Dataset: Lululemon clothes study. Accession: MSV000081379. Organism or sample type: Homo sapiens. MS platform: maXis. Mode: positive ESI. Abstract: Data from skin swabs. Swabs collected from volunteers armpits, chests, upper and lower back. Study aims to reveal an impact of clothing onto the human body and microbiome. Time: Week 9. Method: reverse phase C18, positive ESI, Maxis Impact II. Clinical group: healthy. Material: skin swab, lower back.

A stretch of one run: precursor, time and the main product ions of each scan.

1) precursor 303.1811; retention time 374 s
115.073 = 16
153.002 = 15
155.021 = 16
156.021 = 12
171.015 = 31
172.016 = 25
191.104 = 12
220.092 = 13
221.105 = 27
221.156 = 16
235.096 = 12
238.096 = 17
249.223 = 16
266.258 = 13
273.179 = 12
285.177 = 15
301.147 = 15
303.181 = 100

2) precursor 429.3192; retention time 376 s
113.093 = 17
139.155 = 16
155.994 = 16
174.119 = 18
185.062 = 18
197.135 = 18
211.923 = 16
223.142 = 20
227.059 = 20
253.007 = 18
267.101 = 19
272.225 = 18
307.225 = 17
310.283 = 18
322.243 = 18
407.259 = 21
427.362 = 23
429.314 = 100

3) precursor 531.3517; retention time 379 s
89.058 = 19
98.105 = 18
125.099 = 18
127.110 = 30
144.116 = 20
189.108 = 23
209.123 = 18
221.139 = 21
243.134 = 21
371.240 = 34
387.234 = 44
388.865 = 19
412.323 = 22
451.369 = 21
463.802 = 24
529.333 = 25
529.797 = 26
531.350 = 100

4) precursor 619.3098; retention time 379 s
87.045 = 9
96.046 = 8
99.041 = 9
193.050 = 8
194.128 = 8
219.139 = 13
319.226 = 9
384.256 = 8
394.976 = 8
441.304 = 12
451.334 = 8
499.359 = 13
508.360 = 8
584.399 = 9
617.369 = 16
617.420 = 10
617.437 = 9
619.311 = 100

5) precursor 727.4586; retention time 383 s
169.206 = 8
193.080 = 8
227.129 = 10
293.207 = 14
305.145 = 8
313.142 = 8
338.187 = 8
429.246 = 8
500.345 = 8
627.464 = 9
641.347 = 12
650.453 = 19
657.362 = 10
711.430 = 14
723.524 = 9
724.458 = 9
725.396 = 11
727.461 = 100

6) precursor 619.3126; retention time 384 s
100.114 = 13
133.089 = 15
134.088 = 13
181.091 = 15
197.118 = 13
239.083 = 14
265.100 = 13
270.127 = 13
284.179 = 13
297.171 = 13
319.235 = 12
343.216 = 15
480.208 = 13
535.297 = 13
540.285 = 16
617.380 = 14
617.400 = 18
619.310 = 100

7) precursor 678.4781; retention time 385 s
122.068 = 24
145.052 = 23
147.084 = 24
181.051 = 23
236.136 = 25
247.204 = 40
261.108 = 24
269.309 = 24
273.222 = 22
353.253 = 26
358.188 = 26
386.207 = 22
389.191 = 26
437.318 = 28
600.475 = 27
658.384 = 23
661.454 = 25
678.483 = 100

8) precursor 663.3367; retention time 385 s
121.100 = 12
133.085 = 20
135.114 = 12
136.121 = 13
171.098 = 13
175.106 = 12
184.073 = 16
219.207 = 13
273.216 = 12
309.135 = 15
559.389 = 13
643.398 = 16
645.449 = 17
660.393 = 18
661.401 = 20
661.410 = 13
661.450 = 29
663.338 = 100

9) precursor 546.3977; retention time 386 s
89.060 = 28
117.071 = 23
133.085 = 45
147.086 = 30
165.090 = 27
187.106 = 22
197.111 = 25
211.140 = 25
211.191 = 25
247.201 = 35
291.226 = 45
311.247 = 23
335.237 = 40
410.660 = 23
529.374 = 64
530.373 = 36
544.275 = 25
546.400 = 100

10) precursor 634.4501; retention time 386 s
165.092 = 26
184.071 = 27
187.062 = 27
192.177 = 29
247.205 = 42
287.274 = 43
292.237 = 33
344.169 = 29
427.241 = 30
443.261 = 28
451.275 = 28
474.275 = 32
590.390 = 30
613.786 = 27
617.434 = 31
618.438 = 42
632.408 = 47
634.452 = 100

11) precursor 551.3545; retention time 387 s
93.073 = 4
117.964 = 4
159.068 = 3
171.061 = 3
199.095 = 7
221.122 = 4
229.923 = 4
246.146 = 4
249.922 = 4
271.154 = 4
316.227 = 4
333.221 = 3
407.176 = 4
512.806 = 4
526.479 = 4
549.345 = 6
549.360 = 3
551.356 = 100

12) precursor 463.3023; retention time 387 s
195.142 = 4
217.156 = 5
225.039 = 4
251.118 = 4
261.108 = 5
272.163 = 5
319.177 = 4
338.170 = 5
360.321 = 4
361.206 = 7
369.198 = 4
373.211 = 5
393.244 = 4
421.260 = 4
429.334 = 4
461.241 = 5
461.279 = 5
463.305 = 100

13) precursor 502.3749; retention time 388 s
133.092 = 24
149.103 = 27
163.064 = 27
165.089 = 24
165.128 = 22
177.112 = 25
187.103 = 24
197.114 = 23
247.203 = 31
291.232 = 49
293.211 = 24
335.260 = 27
359.207 = 50
395.277 = 25
425.314 = 32
485.345 = 100
486.353 = 37
502.376 = 73

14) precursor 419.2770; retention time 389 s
133.089 = 9
154.933 = 9
160.208 = 10
175.114 = 11
177.114 = 19
187.024 = 9
207.095 = 15
224.104 = 8
231.089 = 12
248.130 = 13
248.152 = 8
273.255 = 10
334.705 = 9
345.151 = 9
361.254 = 11
371.190 = 11
417.275 = 8
419.277 = 100

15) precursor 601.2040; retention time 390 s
89.057 = 7
133.087 = 8
135.100 = 7
149.095 = 5
161.096 = 5
213.218 = 6
219.056 = 5
233.083 = 9
239.144 = 5
319.233 = 6
377.300 = 5
381.091 = 16
415.262 = 12
421.136 = 6
479.178 = 8
567.357 = 6
598.479 = 7
601.205 = 100

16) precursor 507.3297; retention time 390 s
89.061 = 18
107.073 = 16
115.965 = 15
155.176 = 18
165.092 = 14
187.163 = 20
207.115 = 17
209.011 = 15
269.178 = 18
283.129 = 14
293.166 = 16
327.195 = 21
339.370 = 15
363.176 = 16
438.696 = 17
442.232 = 16
497.280 = 15
507.328 = 100

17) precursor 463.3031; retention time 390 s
99.117 = 16
117.079 = 15
133.087 = 14
134.100 = 15
175.119 = 14
233.125 = 13
257.247 = 18
258.251 = 13
292.191 = 15
294.213 = 13
297.244 = 17
345.288 = 13
379.252 = 14
420.278 = 16
434.705 = 16
441.148 = 18
461.279 = 22
463.303 = 100

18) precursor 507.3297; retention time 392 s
89.063 = 15
133.078 = 15
135.036 = 17
181.035 = 15
235.084 = 14
255.160 = 17
295.222 = 15
333.137 = 14
351.283 = 14
366.688 = 20
367.283 = 17
371.209 = 17
413.213 = 15
472.445 = 18
483.793 = 18
491.378 = 18
505.319 = 28
507.327 = 100

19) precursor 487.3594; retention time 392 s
113.061 = 7
125.096 = 7
131.089 = 7
133.086 = 7
161.135 = 6
177.017 = 7
191.120 = 7
257.152 = 7
279.163 = 6
289.102 = 8
302.285 = 7
314.229 = 7
362.206 = 7
375.187 = 8
469.364 = 7
471.269 = 7
485.344 = 14
487.363 = 100

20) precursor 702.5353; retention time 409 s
89.057 = 27
94.077 = 22
133.082 = 20
161.117 = 25
177.112 = 21
192.152 = 21
215.145 = 21
227.127 = 35
309.247 = 20
347.260 = 20
433.308 = 20
619.442 = 51
620.445 = 53
621.451 = 29
656.377 = 22
685.506 = 24
699.410 = 22
702.539 = 100

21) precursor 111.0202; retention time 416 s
88.023 = 75
92.948 = 30
98.009 = 89
100.010 = 75
108.951 = 25
109.017 = 100

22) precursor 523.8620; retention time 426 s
133.088 = 56
177.112 = 100
188.101 = 30
207.190 = 28
211.104 = 26
268.297 = 26
329.308 = 44
330.239 = 26
331.166 = 26
445.228 = 27
447.270 = 28
471.818 = 26
503.206 = 27
515.854 = 26
520.579 = 27
521.535 = 26
522.252 = 26
523.856 = 45

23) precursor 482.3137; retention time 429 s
83.084 = 16
85.101 = 14
89.062 = 19
99.071 = 20
99.114 = 16
133.110 = 16
135.096 = 16
155.097 = 20
177.115 = 16
178.115 = 34
197.227 = 17
230.097 = 16
269.173 = 15
295.119 = 15
373.215 = 15
373.703 = 18
374.219 = 16
482.314 = 100

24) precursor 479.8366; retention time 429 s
90.058 = 76
133.077 = 53
135.100 = 55
177.111 = 59
178.120 = 53
207.075 = 73
217.074 = 55
223.113 = 57
254.136 = 55
271.172 = 61
283.175 = 65
327.199 = 67
333.187 = 100
373.711 = 71
377.220 = 53
438.301 = 53
463.159 = 57
471.326 = 86

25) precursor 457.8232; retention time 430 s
95.082 = 58
107.086 = 55
111.118 = 100
131.087 = 60
133.086 = 57
178.115 = 53
183.104 = 58
191.176 = 58
235.255 = 53
240.137 = 55
329.302 = 79
351.152 = 64
363.184 = 62
375.156 = 58
403.278 = 66
410.336 = 53
421.328 = 62
449.312 = 81

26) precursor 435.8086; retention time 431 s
83.082 = 45
87.049 = 53
89.058 = 44
133.089 = 41
164.103 = 52
173.135 = 42
177.112 = 73
217.121 = 61
232.129 = 44
285.285 = 59
298.172 = 58
319.824 = 58
356.276 = 42
377.211 = 100
410.352 = 42
427.299 = 73
428.797 = 56
435.815 = 46

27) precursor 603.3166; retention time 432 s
133.062 = 2
138.138 = 2
239.088 = 4
287.148 = 2
333.213 = 2
391.307 = 2
399.275 = 2
414.323 = 2
431.292 = 2
483.364 = 7
484.368 = 4
499.354 = 4
500.362 = 4
501.385 = 2
523.225 = 2
523.356 = 4
565.370 = 3
603.315 = 100

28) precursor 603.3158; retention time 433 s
87.107 = 3
153.127 = 3
174.138 = 2
197.217 = 2
212.205 = 2
391.276 = 3
453.269 = 3
483.363 = 7
484.368 = 4
499.368 = 3
523.359 = 3
523.427 = 3
524.365 = 3
533.438 = 2
563.423 = 2
601.333 = 2
601.387 = 2
603.316 = 100

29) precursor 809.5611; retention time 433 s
165.084 = 11
195.117 = 8
203.139 = 11
211.095 = 8
227.201 = 9
272.065 = 9
290.231 = 10
315.257 = 8
329.230 = 9
399.274 = 11
409.119 = 9
469.360 = 8
591.420 = 9
614.802 = 12
723.512 = 8
766.404 = 8
806.398 = 8
809.559 = 100

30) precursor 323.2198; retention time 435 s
121.102 = 15
154.102 = 18
251.031 = 11
252.957 = 13
259.177 = 13
277.210 = 13
281.183 = 22
282.272 = 14
306.960 = 10
323.219 = 100
